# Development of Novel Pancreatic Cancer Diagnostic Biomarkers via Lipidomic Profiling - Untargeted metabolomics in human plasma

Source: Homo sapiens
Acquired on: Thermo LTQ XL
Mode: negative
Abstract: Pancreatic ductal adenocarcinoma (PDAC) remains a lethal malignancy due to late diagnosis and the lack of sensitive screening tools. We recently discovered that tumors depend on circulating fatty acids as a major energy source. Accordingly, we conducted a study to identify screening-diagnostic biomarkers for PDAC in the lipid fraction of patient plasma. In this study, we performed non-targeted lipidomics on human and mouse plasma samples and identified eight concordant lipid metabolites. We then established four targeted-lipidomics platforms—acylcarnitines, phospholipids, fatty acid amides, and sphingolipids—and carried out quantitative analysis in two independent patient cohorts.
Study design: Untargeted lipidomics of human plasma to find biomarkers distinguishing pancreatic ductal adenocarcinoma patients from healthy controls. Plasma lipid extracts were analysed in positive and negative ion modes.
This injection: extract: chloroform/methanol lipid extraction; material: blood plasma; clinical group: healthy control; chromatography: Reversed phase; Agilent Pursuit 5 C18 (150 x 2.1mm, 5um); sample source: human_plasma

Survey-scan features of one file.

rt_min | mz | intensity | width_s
4.35 | 465.3 | 1.2e5 | 7
4.35 | 360.3 | 9.9e4 | 3
4.37 | 113.0 | 8.2e5 | 19
4.37 | 249.0 | 1.6e5 | 10
4.37 | 103.0 | 1.1e5 | 15
4.37 | 316.9 | 6.2e4 | 2
4.41 | 363.2 | 8.8e5 | 4
4.41 | 395.2 | 2.2e5 | 5
4.41 | 735.6 | 8.7e4 | 7
4.41 | 327.2 | 2.1e6 | 5
4.41 | 365.2 | 2.8e5 | 3
4.41 | 283.2 | 1.2e5 | 3
4.44 | 659.5 | 1.7e5 | 7
4.44 | 479.4 | 1.2e5 | 9
4.47 | 303.2 | 4.2e5 | 5
4.49 | 349.3 | 1.6e6 | 4
4.49 | 351.3 | 5.1e5 | 4
4.50 | 391.3 | 3.5e5 | 3
4.50 | 181.0 | 1.9e5 | 6
4.50 | 341.3 | 1.5e5 | 14
4.50 | 393.3 | 1.1e5 | 2
4.51 | 359.3 | 5.8e5 | 3
4.52 | 299.3 | 2.3e5 | 5
4.52 | 313.3 | 2.1e5 | 25
4.52 | 445.3 | 1.2e5 | 4
4.54 | 279.2 | 9.5e5 | 4
4.55 | 363.2 | 1.5e5 | 3
4.56 | 329.2 | 4.2e5 | 3
4.56 | 480.3 | 2.7e5 | 4
4.56 | 353.3 | 7.0e4 | 3
4.57 | 568.4 | 1.2e6 | 6
4.58 | 636.3 | 5.4e4 | 4
4.59 | 744.4 | 8.2e4 | 3
4.59 | 558.3 | 7.1e4 | 4
4.62 | 465.3 | 2.4e5 | 7
4.62 | 173.1 | 1.1e5 | 9
4.63 | 493.4 | 5.9e4 | 5
4.63 | 243.2 | 4.5e4 | 7
4.64 | 187.1 | 6.7e4 | 8
4.64 | 215.2 | 4.1e4 | 4
4.67 | 257.2 | 3.9e4 | 7
4.68 | 229.2 | 5.0e4 | 9
4.69 | 103.0 | 8.6e4 | 7
4.69 | 169.0 | 5.6e4 | 10
4.71 | 299.3 | 2.0e5 | 7
4.74 | 363.3 | 1.9e5 | 3
4.75 | 249.0 | 2.9e5 | 14
4.75 | 181.0 | 2.9e5 | 13
4.75 | 316.9 | 1.2e5 | 7
4.75 | 507.4 | 7.1e4 | 6
4.76 | 441.4 | 1.6e5 | 4
4.76 | 313.3 | 1.1e5 | 10
4.76 | 297.2 | 9.9e4 | 5
4.76 | 373.3 | 9.3e4 | 2
4.77 | 255.2 | 3.7e5 | 4
4.77 | 355.3 | 2.6e5 | 9
4.77 | 339.3 | 7.4e4 | 5
4.78 | 325.3 | 8.3e4 | 5
4.84 | 139.0 | 8.1e4 | 11
4.85 | 473.3 | 2.6e6 | 4
4.85 | 281.2 | 1.9e6 | 4
4.85 | 331.3 | 2.3e5 | 3
4.86 | 327.3 | 3.9e5 | 4
4.86 | 341.3 | 2.9e5 | 10
4.86 | 369.3 | 2.5e5 | 10
4.86 | 327.3 | 2.4e5 | 6
4.86 | 383.4 | 1.5e5 | 10
4.86 | 425.4 | 1.1e5 | 3
4.86 | 409.4 | 1.0e5 | 3
4.86 | 353.3 | 9.8e4 | 10
4.87 | 113.0 | 1.3e6 | 14
4.87 | 297.2 | 1.5e5 | 3
4.87 | 381.3 | 8.8e4 | 8
4.88 | 397.4 | 2.2e5 | 5
4.89 | 317.1 | 1.1e5 | 9
4.90 | 393.3 | 1.9e5 | 3
4.90 | 334.3 | 1.4e5 | 3
4.94 | 337.3 | 7.1e4 | 3
4.95 | 187.1 | 6.8e4 | 3
4.95 | 201.1 | 5.6e4 | 3
4.95 | 229.2 | 4.6e4 | 3
4.99 | 377.3 | 2.2e6 | 5
4.99 | 379.3 | 6.9e5 | 5
4.99 | 387.3 | 4.7e5 | 5
4.99 | 404.3 | 3.3e5 | 5
5.02 | 238.9 | 6.0e4 | 10
5.03 | 346.2 | 6.7e5 | 6
5.03 | 564.3 | 6.0e5 | 5
5.06 | 103.0 | 1.2e5 | 15
5.11 | 411.4 | 1.0e5 | 5
5.11 | 341.3 | 5.9e4 | 8
5.11 | 201.1 | 5.6e4 | 11
5.11 | 130.0 | 5.4e4 | 14
5.11 | 145.1 | 4.4e4 | 10
5.15 | 187.1 | 6.8e4 | 14
5.16 | 215.2 | 4.1e4 | 10
5.17 | 229.2 | 5.5e4 | 12
5.17 | 243.2 | 4.3e4 | 11
5.17 | 293.2 | 3.8e4 | 11
5.17 | 285.2 | 3.6e4 | 12
5.18 | 173.1 | 1.2e5 | 21
5.18 | 658.5 | 4.9e4 | 3
5.18 | 159.1 | 4.4e4 | 10
5.18 | 257.2 | 4.2e4 | 11
5.23 | 271.2 | 3.5e4 | 12
5.24 | 299.3 | 3.1e4 | 6
5.27 | 527.3 | 4.5e4 | 3
5.30 | 383.3 | 9.7e4 | 17
5.31 | 411.4 | 9.7e4 | 15
5.31 | 341.3 | 5.6e4 | 21
5.32 | 329.3 | 6.3e4 | 3
5.32 | 319.2 | 5.0e4 | 2
5.32 | 393.2 | 4.3e4 | 3
5.33 | 283.3 | 2.7e5 | 5
5.33 | 397.4 | 9.6e4 | 22
5.33 | 370.3 | 6.1e4 | 5
5.34 | 367.2 | 5.7e4 | 4
5.35 | 355.3 | 1.0e5 | 15
5.36 | 372.3 | 2.0e5 | 4
5.36 | 353.3 | 1.0e5 | 7
5.36 | 139.0 | 7.3e4 | 36
5.36 | 425.4 | 4.9e4 | 5
5.42 | 173.1 | 1.7e5 | 7
5.42 | 187.1 | 9.4e4 | 11
5.42 | 201.1 | 9.2e4 | 7
5.42 | 215.2 | 6.5e4 | 6
5.42 | 145.1 | 5.9e4 | 3
5.42 | 159.0 | 5.7e4 | 31
5.43 | 229.2 | 9.0e4 | 9
5.43 | 243.2 | 7.4e4 | 14
5.45 | 257.2 | 6.8e4 | 9
5.45 | 293.2 | 6.1e4 | 33
5.45 | 285.2 | 6.1e4 | 11
5.45 | 271.2 | 5.8e4 | 11
5.45 | 299.3 | 5.5e4 | 12
5.46 | 313.3 | 5.7e4 | 7
5.48 | 243.2 | 7.0e4 | 2
5.48 | 425.4 | 4.9e4 | 6
5.49 | 369.3 | 1.4e5 | 15
5.51 | 130.9 | 8.3e4 | 52
5.51 | 605.4 | 6.3e4 | 3
5.51 | 405.3 | 5.7e4 | 4
5.51 | 165.0 | 4.4e4 | 7
5.58 | 100.9 | 5.3e4 | 33
5.59 | 885.5 | 1.4e5 | 13
5.60 | 169.0 | 8.5e4 | 749
5.60 | 861.5 | 3.4e4 | 5
5.69 | 425.4 | 3.1e4 | 10
5.77 | 201.1 | 5.3e4 | 58
5.77 | 243.2 | 4.6e4 | 53
5.77 | 355.3 | 3.6e4 | 3
5.79 | 299.3 | 3.3e4 | 18
5.84 | 229.2 | 5.8e4 | 58
5.86 | 446.4 | 3.9e4 | 4
5.90 | 130.0 | 6.6e4 | 20
5.90 | 159.1 | 3.6e4 | 7
5.94 | 103.0 | 8.1e4 | 20
5.94 | 105.0 | 2.8e4 | 8
5.95 | 113.0 | 6.0e5 | 35
5.95 | 181.0 | 1.2e5 | 32
5.95 | 249.0 | 1.1e5 | 27
5.95 | 316.9 | 4.2e4 | 13
5.95 | 729.6 | 4.1e4 | 4
5.95 | 238.9 | 3.4e4 | 12
5.99 | 699.6 | 3.5e4 | 3
6.04 | 299.3 | 2.7e4 | 3
6.09 | 719.5 | 9.9e4 | 7
6.09 | 643.6 | 6.4e4 | 7
6.10 | 653.6 | 6.6e4 | 7
6.13 | 187.1 | 6.1e4 | 3
6.17 | 187.1 | 5.3e4 | 3
6.19 | 745.5 | 1.4e5 | 8
6.23 | 187.1 | 5.6e4 | 3
6.28 | 145.1 | 4.9e4 | 64
6.29 | 159.1 | 4.6e4 | 41
6.33 | 173.1 | 1.2e5 | 62
6.33 | 187.1 | 6.5e4 | 8
6.33 | 157.0 | 3.6e4 | 41
6.33 | 130.0 | 3.2e4 | 12
6.33 | 131.0 | 2.8e4 | 18
6.33 | 316.9 | 2.6e4 | 5
6.45 | 187.1 | 5.6e4 | 14
6.45 | 733.5 | 3.9e4 | 6
6.45 | 299.3 | 2.0e4 | 3
6.50 | 219.0 | 2.0e4 | 4
6.51 | 800.5 | 2.6e4 | 4
6.52 | 138.0 | 2.8e4 | 34
6.57 | 824.5 | 1.3e5 | 9
6.57 | 129.0 | 2.0e4 | 7
6.62 | 91.0 | 2.7e4 | 33
6.62 | 111.0 | 2.4e4 | 8
6.63 | 239.1 | 2.2e4 | 15
6.63 | 163.0 | 1.8e4 | 52
6.63 | 257.2 | 1.5e4 | 4
6.66 | 157.0 | 1.6e4 | 3
6.68 | 181.0 | 2.1e4 | 6
6.69 | 800.5 | 2.4e4 | 7
6.69 | 826.6 | 1.8e4 | 3
6.74 | 737.5 | 1.3e4 | 6
6.75 | 747.6 | 2.7e5 | 8
6.87 | 850.6 | 9.0e4 | 9
6.87 | 762.5 | 1.5e4 | 6
6.91 | 215.2 | 1.0e4 | 6
6.92 | 773.6 | 1.7e4 | 4
6.97 | 582.5 | 1.3e4 | 5
7.01 | 826.6 | 1.1e5 | 9
7.08 | 250.1 | 9.0e4 | 57
7.10 | 852.6 | 1.7e4 | 7
7.14 | 804.6 | 1.7e4 | 11
7.19 | 802.6 | 1.5e5 | 14
7.23 | 103.0 | 3.2e4 | 35
7.31 | 129.0 | 2.8e4 | 35
7.31 | 138.0 | 2.3e4 | 8
7.31 | 131.1 | 1.8e4 | 15
7.32 | 187.1 | 2.8e4 | 13
7.37 | 852.6 | 3.5e4 | 8
7.42 | 215.2 | 2.4e4 | 11
7.43 | 127.0 | 2.9e4 | 7
7.44 | 495.3 | 4.4e4 | 10
7.44 | 187.1 | 3.0e4 | 5
7.45 | 722.5 | 1.3e5 | 6
7.45 | 828.6 | 5.9e4 | 22
7.45 | 409.4 | 3.3e4 | 9
7.45 | 469.3 | 3.0e4 | 5
7.46 | 299.3 | 3.2e4 | 13
7.46 | 437.4 | 2.5e4 | 6
7.48 | 748.5 | 8.7e4 | 7
7.48 | 395.4 | 3.5e4 | 9
7.48 | 141.0 | 3.5e4 | 9
7.49 | 113.0 | 1.5e6 | 9
7.49 | 423.4 | 3.4e4 | 10
7.52 | 130.0 | 4.7e4 | 6
7.52 | 139.0 | 2.6e4 | 6
7.53 | 181.0 | 4.5e4 | 12
7.53 | 257.2 | 3.6e4 | 16
7.53 | 243.2 | 3.5e4 | 16
7.53 | 381.4 | 3.4e4 | 10
7.53 | 313.3 | 2.6e4 | 4
7.55 | 157.0 | 6.4e4 | 8
7.55 | 187.1 | 4.9e4 | 7
7.55 | 229.2 | 4.1e4 | 16
7.55 | 271.2 | 3.2e4 | 16
7.55 | 285.2 | 3.0e4 | 14
7.55 | 327.3 | 2.5e4 | 4
7.56 | 173.1 | 8.0e4 | 21
7.56 | 201.1 | 4.3e4 | 19
7.56 | 293.2 | 4.0e4 | 15
7.57 | 215.2 | 2.8e4 | 13
7.57 | 193.0 | 2.5e4 | 3
7.62 | 159.1 | 3.1e4 | 5
7.63 | 163.0 | 1.6e4 | 47
7.64 | 138.0 | 2.4e4 | 10
7.69 | 775.6 | 7.9e4 | 7
7.74 | 778.6 | 1.5e4 | 5
7.77 | 878.6 | 3.4e4 | 9
7.88 | 804.6 | 1.3e5 | 10
7.96 | 103.0 | 3.9e4 | 34
8.01 | 854.6 | 8.7e4 | 11
8.09 | 215.2 | 1.1e4 | 5
8.13 | 250.1 | 9.0e4 | 73
8.13 | 129.0 | 3.4e4 | 38
8.18 | 830.6 | 1.2e5 | 18
8.31 | 138.0 | 2.7e4 | 73
8.37 | 219.0 | 2.0e4 | 24
8.41 | 249.0 | 3.6e4 | 10
8.42 | 145.1 | 4.1e4 | 133
8.42 | 103.0 | 3.0e4 | 8
8.42 | 131.1 | 2.5e4 | 67
8.44 | 293.2 | 2.0e4 | 7
8.44 | 271.2 | 1.9e4 | 12
8.47 | 750.5 | 4.0e4 | 7
8.55 | 111.0 | 1.8e4 | 6
8.56 | 239.1 | 2.2e4 | 67
8.60 | 856.6 | 6.1e4 | 15
8.75 | 157.0 | 2.9e4 | 47
8.75 | 293.2 | 2.0e4 | 26
8.76 | 285.2 | 1.7e4 | 5
8.77 | 187.1 | 4.6e4 | 54
8.77 | 103.0 | 4.5e4 | 16
8.77 | 159.1 | 3.7e4 | 116
8.77 | 130.0 | 2.8e4 | 14
8.77 | 271.2 | 1.9e4 | 17
8.79 | 181.0 | 9.1e4 | 26
8.79 | 249.0 | 7.4e4 | 23
8.79 | 175.0 | 3.0e4 | 18
8.79 | 316.9 | 2.9e4 | 8
8.79 | 243.2 | 2.7e4 | 51
8.79 | 257.2 | 2.3e4 | 47
8.95 | 803.6 | 5.7e4 | 11
9.04 | 130.0 | 1.8e4 | 5
9.13 | 829.6 | 2.8e4 | 21
9.14 | 832.6 | 5.6e4 | 16
9.15 | 111.0 | 1.7e4 | 15
9.16 | 91.0 | 1.7e4 | 6
9.16 | 129.0 | 1.6e4 | 7
9.17 | 239.1 | 2.0e4 | 14
9.17 | 163.0 | 1.5e4 | 20
9.21 | 855.7 | 4.7e4 | 16
9.44 | 243.2 | 2.8e4 | 15
9.47 | 173.1 | 9.4e4 | 74
9.47 | 201.1 | 4.3e4 | 69
9.47 | 285.2 | 2.4e4 | 13
9.61 | 215.2 | 3.1e4 | 72
9.62 | 187.1 | 5.1e4 | 58
9.62 | 243.2 | 3.4e4 | 30
9.62 | 157.0 | 3.4e4 | 68
9.62 | 257.2 | 2.7e4 | 69
9.62 | 139.0 | 2.4e4 | 11
9.62 | 170.9 | 2.3e4 | 17
9.67 | 285.2 | 1.9e4 | 8
9.76 | 229.2 | 4.1e4 | 69
9.76 | 105.0 | 3.0e4 | 17
9.82 | 271.2 | 2.3e4 | 44
9.86 | 293.2 | 2.7e4 | 52
9.86 | 285.2 | 2.2e4 | 5
10.01 | 130.0 | 7.5e4 | 38
10.01 | 243.0 | 2.7e4 | 22
10.01 | 138.0 | 2.6e4 | 9
10.01 | 139.0 | 2.2e4 | 18
10.14 | 271.2 | 1.9e4 | 5
10.20 | 103.0 | 9.0e4 | 56
10.20 | 238.9 | 4.0e4 | 57
10.20 | 105.0 | 3.3e4 | 30
10.20 | 170.9 | 2.5e4 | 16
10.30 | 249.0 | 1.3e5 | 61
10.30 | 181.0 | 1.3e5 | 65
10.30 | 175.0 | 5.4e4 | 63
10.30 | 316.9 | 4.8e4 | 59
10.30 | 243.2 | 2.7e4 | 21
10.30 | 227.0 | 2.5e4 | 11
10.43 | 91.0 | 2.0e4 | 11
10.46 | 857.7 | 7.2e4 | 18
10.46 | 831.7 | 4.4e4 | 16
10.50 | 111.0 | 1.7e4 | 11
10.50 | 129.0 | 1.6e4 | 5
10.67 | 159.1 | 3.2e4 | 74
10.68 | 138.0 | 2.4e4 | 36
10.69 | 215.2 | 2.6e4 | 24
10.70 | 293.2 | 2.6e4 | 15
10.70 | 257.2 | 2.2e4 | 14
10.74 | 187.1 | 4.3e4 | 155
10.93 | 666.6 | 2.1e4 | 6
10.95 | 692.6 | 3.1e4 | 9
10.99 | 157.0 | 3.0e4 | 166
11.39 | 215.2 | 2.5e4 | 46
11.39 | 257.2 | 2.3e4 | 14
11.49 | 243.2 | 2.5e4 | 47
11.90 | 159.1 | 2.1e4 | 9
12.32 | 306.9 | 3.0e4 | 55
12.32 | 147.0 | 2.5e4 | 13
12.64 | 257.2 | 2.3e4 | 15
12.72 | 215.2 | 2.3e4 | 19
12.76 | 243.2 | 2.3e4 | 22
13.07 | 694.6 | 3.8e4 | 15
13.08 | 684.6 | 3.6e4 | 13
13.22 | 130.9 | 2.3e4 | 17
13.40 | 147.0 | 2.7e4 | 23
13.48 | 119.9 | 2.1e4 | 6
13.63 | 229.2 | 2.4e4 | 54
13.74 | 201.1 | 2.9e4 | 164
13.74 | 119.9 | 2.8e4 | 11
13.78 | 145.1 | 2.6e4 | 89
13.96 | 157.0 | 2.1e4 | 26
14.17 | 159.1 | 2.1e4 | 12
14.37 | 159.1 | 2.4e4 | 10
14.56 | 229.2 | 2.3e4 | 31
14.92 | 119.9 | 2.7e4 | 53
15.08 | 384.9 | 2.4e4 | 20
15.30 | 384.9 | 2.6e4 | 20
15.69 | 130.9 | 3.9e4 | 157
15.69 | 119.9 | 2.8e4 | 28
15.82 | 384.9 | 2.6e4 | 24
15.84 | 100.9 | 2.4e4 | 5
15.94 | 229.2 | 2.2e4 | 6
15.99 | 201.1 | 2.4e4 | 20
16.17 | 384.9 | 2.5e4 | 22
16.21 | 229.2 | 2.2e4 | 9
16.70 | 201.1 | 2.5e4 | 23
17.08 | 139.0 | 3.6e4 | 31
17.13 | 119.9 | 6.2e4 | 33
17.15 | 147.0 | 1.1e5 | 29
17.20 | 228.9 | 2.5e4 | 16
17.33 | 170.9 | 5.6e4 | 137
17.33 | 240.9 | 2.9e4 | 5
17.40 | 306.9 | 6.4e4 | 24
17.41 | 238.9 | 1.0e5 | 47
17.41 | 105.0 | 6.4e4 | 45
17.42 | 316.9 | 1.7e5 | 13
17.42 | 384.9 | 6.3e4 | 10
17.44 | 249.0 | 3.5e5 | 14
17.44 | 362.9 | 7.6e4 | 8
17.45 | 378.9 | 6.3e4 | 6
17.47 | 295.0 | 1.2e5 | 13
17.51 | 227.0 | 3.4e5 | 12
17.52 | 159.0 | 5.7e5 | 8
17.52 | 273.0 | 1.1e5 | 4
17.52 | 216.9 | 9.9e4 | 9
17.54 | 288.9 | 2.4e5 | 5
17.54 | 304.9 | 1.4e5 | 6
17.54 | 148.9 | 1.2e5 | 7
